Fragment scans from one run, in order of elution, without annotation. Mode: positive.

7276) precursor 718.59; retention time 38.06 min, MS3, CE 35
300.799 ... 9;
343.347 ... 6;
397.915 ... 10;
442.491 ... 2;
472.209 ... 4;
483.971 ... 2;
540.511 ... 3;
555.551 ... 4;
561.984 ... 7;
573.456 ... 4;
577.457 ... 7;
636.686 ... 2;
691.591 ... 4;
694.003 ... 10;
696.253 ... 13;
697.311 ... 8;
699.425 ... 2;
700.752 ... 100;
701.430 ... 4;
703.565 ... 4;
705.539 ... 3;
711.993 ... 5

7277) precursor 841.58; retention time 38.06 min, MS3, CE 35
327.396 ... 14;
331.483 ... 6;
384.170 ... 6;
410.112 ... 11;
412.190 ... 6;
428.395 ... 9;
461.625 ... 8;
565.473 ... 6;
654.369 ... 10;
676.451 ... 7;
678.184 ... 7;
682.732 ... 5;
692.936 ... 6;
693.568 ... 9;
710.480 ... 20;
711.508 ... 16;
728.559 ... 100;
778.829 ... 7;
806.387 ... 25;
810.853 ... 8;
823.598 ... 38;
824.582 ... 16

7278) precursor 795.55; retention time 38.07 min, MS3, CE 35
297.210 ... 3;
314.227 ... 4;
396.047 ... 4;
401.337 ... 4;
414.382 ... 4;
465.398 ... 9;
523.650 ... 4;
540.597 ... 2;
565.597 ... 6;
594.244 ... 3;
599.586 ... 4;
608.546 ... 5;
656.540 ... 2;
665.342 ... 3;
675.783 ... 4;
693.436 ... 10;
698.990 ... 5;
710.559 ... 100;
760.580 ... 10;
765.777 ... 12;
777.544 ... 23;
778.765 ... 9

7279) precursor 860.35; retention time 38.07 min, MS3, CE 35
271.066 ... 7;
316.179 ... 9;
647.449 ... 9;
676.268 ... 8;
693.242 ... 13;
694.441 ... 8;
708.178 ... 9;
749.442 ... 31;
755.306 ... 100;
756.281 ... 7;
769.907 ... 9;
780.710 ... 9;
792.582 ... 7;
798.598 ... 8;
802.018 ... 7;
816.957 ... 27;
822.643 ... 9;
823.872 ... 8;
826.294 ... 10;
827.109 ... 11;
845.036 ... 8;
848.499 ... 37

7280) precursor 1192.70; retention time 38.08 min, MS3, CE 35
527.596 ... 5;
583.425 ... 6;
736.490 ... 14;
796.620 ... 8;
995.801 ... 10;
997.567 ... 12;
999.980 ... 26;
1066.616 ... 7;
1076.039 ... 17;
1081.721 ... 26;
1087.553 ... 100;
1088.190 ... 6;
1103.247 ... 25;
1115.441 ... 13;
1119.591 ... 14;
1125.425 ... 5;
1126.874 ... 11;
1132.141 ... 9;
1149.338 ... 20;
1154.896 ... 22;
1168.475 ... 7;
1180.318 ... 29

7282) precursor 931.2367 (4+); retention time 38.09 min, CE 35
745.468 ... 8;
769.280 ... 11;
798.298 ... 16;
817.243 ... 7;
860.287 ... 100;
865.350 ... 11;
869.895 ... 24;
890.313 ... 7;
894.612 ... 42;
989.028 ... 9;
1092.735 ... 7;
1136.040 ... 10;
1144.688 ... 14;
1159.531 ... 54;
1192.536 ... 55;
1289.728 ... 9;
1290.390 ... 6;
1950.041 ... 8;
1965.170 ... 8;
1984.311 ... 8;
1991.875 ... 8;
1993.247 ... 31

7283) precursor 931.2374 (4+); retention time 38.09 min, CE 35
745.632 ... 5;
769.342 ... 5;
798.384 ... 15;
817.391 ... 6;
860.429 ... 100;
865.524 ... 8;
869.942 ... 26;
890.299 ... 12;
894.769 ... 30;
955.652 ... 5;
989.125 ... 10;
997.422 ... 6;
1092.903 ... 6;
1135.733 ... 6;
1136.690 ... 8;
1144.637 ... 14;
1145.645 ... 3;
1159.589 ... 48;
1192.589 ... 31;
1290.085 ... 9;
1966.371 ... 3;
1989.842 ... 3

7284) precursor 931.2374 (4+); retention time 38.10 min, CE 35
745.716 ... 13;
769.589 ... 10;
798.458 ... 17;
817.203 ... 3;
852.535 ... 4;
860.491 ... 100;
865.557 ... 7;
870.073 ... 29;
890.282 ... 14;
894.797 ... 52;
955.465 ... 5;
989.181 ... 9;
997.531 ... 7;
1092.896 ... 7;
1136.050 ... 13;
1144.555 ... 12;
1145.628 ... 6;
1159.810 ... 62;
1192.796 ... 44;
1290.018 ... 6;
1990.168 ... 4;
1992.462 ... 4

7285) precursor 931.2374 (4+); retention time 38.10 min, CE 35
817.221 ... 17;
854.430 ... 8;
860.171 ... 100;
865.396 ... 14;
869.740 ... 8;
894.554 ... 25;
955.275 ... 10;
988.845 ... 10;
997.490 ... 8;
1092.555 ... 11;
1144.695 ... 13;
1159.276 ... 31;
1192.343 ... 30;
1289.806 ... 9;
1941.402 ... 29;
1956.729 ... 13;
1963.721 ... 13;
1968.586 ... 9;
1977.282 ... 16;
1991.513 ... 10;
1993.713 ... 40;
1999.314 ... 24

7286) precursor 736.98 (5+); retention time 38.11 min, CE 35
516.903 ... 30;
591.852 ... 6;
633.038 ... 26;
687.363 ... 19;
711.074 ... 50;
712.003 ... 6;
718.636 ... 8;
774.737 ... 100;
775.677 ... 12;
810.496 ... 7;
817.286 ... 8;
845.997 ... 16;
874.440 ... 85;
934.122 ... 6;
953.395 ... 11;
957.656 ... 12;
1030.433 ... 12;
1065.824 ... 28;
1066.834 ... 15;
1962.802 ... 8;
1975.690 ... 11;
1999.586 ... 7

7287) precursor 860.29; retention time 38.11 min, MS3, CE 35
693.757 ... 9;
694.509 ... 9;
712.353 ... 7;
725.827 ... 7;
733.941 ... 12;
749.387 ... 19;
755.284 ... 100;
756.277 ... 7;
777.397 ... 16;
780.600 ... 7;
787.244 ... 14;
789.273 ... 11;
793.236 ... 22;
798.168 ... 13;
807.793 ... 18;
816.558 ... 14;
819.097 ... 11;
822.892 ... 13;
835.960 ... 11;
839.211 ... 10;
844.949 ... 36;
848.359 ... 14

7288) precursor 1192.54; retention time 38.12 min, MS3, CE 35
509.321 ... 4;
622.924 ... 6;
666.889 ... 4;
711.770 ... 4;
808.539 ... 6;
846.721 ... 7;
858.453 ... 5;
990.392 ... 9;
1003.717 ... 6;
1075.505 ... 8;
1081.661 ... 34;
1087.579 ... 100;
1111.296 ... 6;
1115.994 ... 7;
1124.253 ... 7;
1125.265 ... 10;
1130.245 ... 7;
1154.334 ... 6;
1155.135 ... 4;
1167.035 ... 5;
1174.565 ... 5;
1180.680 ... 14

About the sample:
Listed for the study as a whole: food metagenome, blank sample
Instrument: LTQ-FT (Thermo Fisher Scientific)
Sample: food: Yogurt; organism: food metagenome
Study: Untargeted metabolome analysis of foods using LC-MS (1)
